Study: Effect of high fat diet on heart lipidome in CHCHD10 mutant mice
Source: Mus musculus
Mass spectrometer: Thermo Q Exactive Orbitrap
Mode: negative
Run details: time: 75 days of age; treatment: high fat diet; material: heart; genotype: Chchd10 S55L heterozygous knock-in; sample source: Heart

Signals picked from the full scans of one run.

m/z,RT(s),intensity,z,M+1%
504.3102,406,3.1e5,1,28
548.3022,406,1.9e5,1,26
475.2464,406,6.4e4,1,23
494.3257,406,5.4e4,1,33
521.2834,406,5.0e4,1,44
622.3366,407,2.1e5,1,27
571.3374,407,6.6e4,1,33
690.3242,407,4.9e4,1,30
593.3410,410,9.2e4,-,-
620.3591,411,2.0e5,1,34
552.3678,413,3.6e5,1,30
572.2590,413,3.5e5,1,24
534.2612,413,1.7e5,1,23
556.2435,413,1.3e5,1,21
520.2454,413,1.2e5,-,-
566.2419,413,1.2e5,1,28
580.3625,413,6.9e4,1,31
562.2303,413,5.6e4,1,32
537.2355,413,4.8e4,1,24
521.2618,415,4.2e5,1,24
873.5754,415,1.9e5,1,45
895.5574,415,1.3e5,1,50
640.2471,415,1.2e5,1,21
494.2426,415,1.1e5,1,27
579.2921,415,1.1e5,1,33
589.2507,415,1.0e5,1,31
634.2294,415,8.8e4,1,26
588.2331,415,8.1e4,-,-
581.2051,415,7.0e4,1,26
624.2304,415,6.3e4,-,-
249.9783,416,1.5e5,-,-
235.9263,416,1.1e5,-,-
956.1211,416,5.2e4,-,-
283.2646,419,1.3e5,1,23
472.3648,419,7.0e4,1,29
647.3515,421,5.9e4,1,35
574.3174,422,2.4e5,1,31
547.2989,422,6.9e4,-,-
547.2780,423,2.3e5,1,30
598.2748,423,1.8e5,1,28
560.2772,423,9.0e4,1,24
534.2820,423,6.9e4,1,29
592.2584,423,6.8e4,1,29
666.2630,423,6.0e4,1,44
546.2612,423,5.7e4,-,-
660.2466,423,5.2e4,1,26
925.6068,423,4.9e4,1,51
614.2486,423,4.9e4,-,-
530.2871,424,5.4e5,1,27
438.3005,424,1.2e5,1,26
309.2803,424,8.7e4,1,18
582.2595,424,7.7e4,1,33
615.2664,424,7.3e4,1,22
498.3807,424,6.6e4,1,35
520.2589,424,6.4e4,-,-
636.3508,429,3.2e5,1,37
271.2283,429,2.7e5,1,20
508.3411,429,8.7e4,1,31
558.3341,429,7.3e4,1,31
585.3532,430,2.0e5,1,29
704.3384,430,1.1e5,1,33
653.3427,430,6.6e4,-,-
620.3354,430,6.5e4,-,-
464.3165,432,1.0e5,1,29
550.3180,433,3.4e5,1,30
523.2988,433,1.2e5,-,-
594.3792,435,9.6e4,1,29
626.3494,439,1.0e5,1,37
642.3631,443,7.2e4,1,31
576.3329,444,2.2e5,-,-
789.3149,444,1.3e5,-,-
694.3081,444,9.2e4,-,-
437.2683,444,5.2e4,-,-
626.3202,445,3.6e5,1,57
772.3246,445,2.3e5,1,40
721.3275,445,1.9e5,-,-
714.2911,445,1.9e5,-,-
549.3141,445,1.3e5,-,-
643.3121,445,9.1e4,-,-
756.3075,445,9.1e4,-,-
709.2905,445,9.0e4,-,-
365.2307,446,1.3e5,-,-
1211.6841,446,1.2e5,-,-
820.6077,446,6.9e4,-,-
1227.7009,447,4.1e5,-,-
1143.6957,447,3.6e5,-,-
1176.7003,447,3.4e5,-,-
1221.6810,447,3.0e5,-,-
293.1759,447,3.0e5,1,16
716.2922,447,2.4e5,-,-
283.2638,447,1.8e5,-,-
1243.6724,447,1.6e5,1,102
513.3372,447,1.6e5,-,-
1289.6687,447,1.2e5,-,-
727.3372,447,5.8e4,-,-
656.3767,447,5.5e4,-,-
309.1706,447,5.5e4,-,-
698.3201,449,5.6e5,1,37
1081.6970,449,4.0e5,1,62
1003.6732,449,3.1e5,1,60
1175.6873,449,2.5e5,-,-
612.3881,449,1.9e5,1,29
755.2965,449,1.5e5,-,-
1465.9694,450,3.5e5,1,37
568.7194,450,1.7e5,-,-
612.3517,451,3.8e5,1,29
713.2837,451,2.8e5,-,-
1177.7021,451,2.0e5,1,43
1144.6994,451,1.9e5,1,42
1222.6862,451,1.6e5,-,-
1295.6865,451,1.5e5,1,52
568.0015,451,1.5e5,-,-
1190.6424,451,1.5e5,1,61
1084.6988,451,1.1e5,-,-
717.2942,451,9.9e4,-,-
1290.6730,451,9.0e4,-,-
236.1051,451,9.0e4,-,-
652.3237,452,5.4e5,-,-
621.3369,452,3.5e5,1,31
1228.7064,452,2.5e5,1,42
720.3112,452,2.1e5,-,-
1149.6858,452,1.9e5,1,66
682.3420,452,1.8e5,-,-
709.4404,452,1.6e5,-,-
271.2279,452,1.6e5,-,-
718.2894,452,1.2e5,-,-
628.3168,452,1.1e5,-,-
611.3680,452,9.1e4,-,-
1239.6554,452,8.7e4,-,-
600.3242,452,8.2e4,-,-
639.3589,452,7.3e4,-,-
777.2779,452,6.2e4,-,-
272.2311,452,5.5e4,-,-
594.3778,453,5.1e5,1,36
653.3414,453,4.8e5,1,27
688.3210,453,2.6e5,1,38
766.3081,453,2.2e5,1,38
781.2728,453,1.2e5,1,62
705.3107,453,8.4e4,-,-
1245.6895,453,7.5e4,-,-
1212.6847,453,7.2e4,-,-
738.2752,453,7.1e4,-,-
1117.7408,453,6.8e4,-,-
1312.6716,453,5.7e4,-,-
850.2672,453,5.5e4,-,-
788.2991,454,1.1e5,-,-
506.3246,454,8.0e4,-,-
643.3116,454,7.5e4,1,46
1193.6927,454,6.0e4,-,-
783.2993,454,6.0e4,-,-
1217.6717,454,5.9e4,-,-
1166.6715,454,5.9e4,-,-
465.2990,454,5.6e4,-,-
1279.6673,454,5.0e4,-,-
772.3239,455,2.4e5,-,-
721.3278,455,1.8e5,-,-
647.3497,455,1.6e5,-,-
694.3079,455,1.4e5,-,-
756.3071,455,1.2e5,1,26
834.2949,455,8.5e4,-,-
706.3430,455,8.1e4,-,-
603.1138,457,3.1e5,1,27
513.0637,457,2.2e5,1,29
789.3138,457,9.4e4,-,-
670.3302,457,8.1e4,-,-
387.0351,457,6.7e4,-,-
329.0470,457,6.1e4,-,-
840.3127,457,5.3e4,1,41
857.3004,457,4.8e4,-,-
620.1043,458,5.2e5,1,31
450.2993,458,2.3e5,1,26
593.0849,458,1.4e5,1,29
671.1018,458,6.2e4,1,33
564.3317,459,5.0e4,-,-
575.3291,461,1.3e5,-,-
235.9260,461,6.4e4,-,-
602.3485,463,4.5e5,1,32
323.2592,463,1.3e5,1,20
1088.6487,463,6.6e4,-,-
984.1513,464,1.2e5,-,-
649.2493,464,7.7e4,-,-
618.2904,464,7.4e4,-,-
685.2457,464,6.8e4,-,-
736.2424,464,4.9e4,-,-
625.2310,465,1.8e5,-,-
668.2557,465,1.2e5,-,-
601.2717,465,1.1e5,-,-
1072.6641,465,1.0e5,-,-
693.2197,465,1.0e5,1,64
679.2588,465,1.0e5,-,-
629.2411,465,6.6e4,-,-
1001.5856,465,6.5e4,-,-
554.2428,465,6.2e4,-,-
792.4849,465,6.2e4,-,-
639.2840,465,6.0e4,-,-
581.2610,466,2.1e5,-,-
1466.9214,466,1.8e5,-,-
605.1746,466,1.6e5,1,49
1119.5858,466,1.5e5,1,73
1266.9847,466,1.3e5,-,-
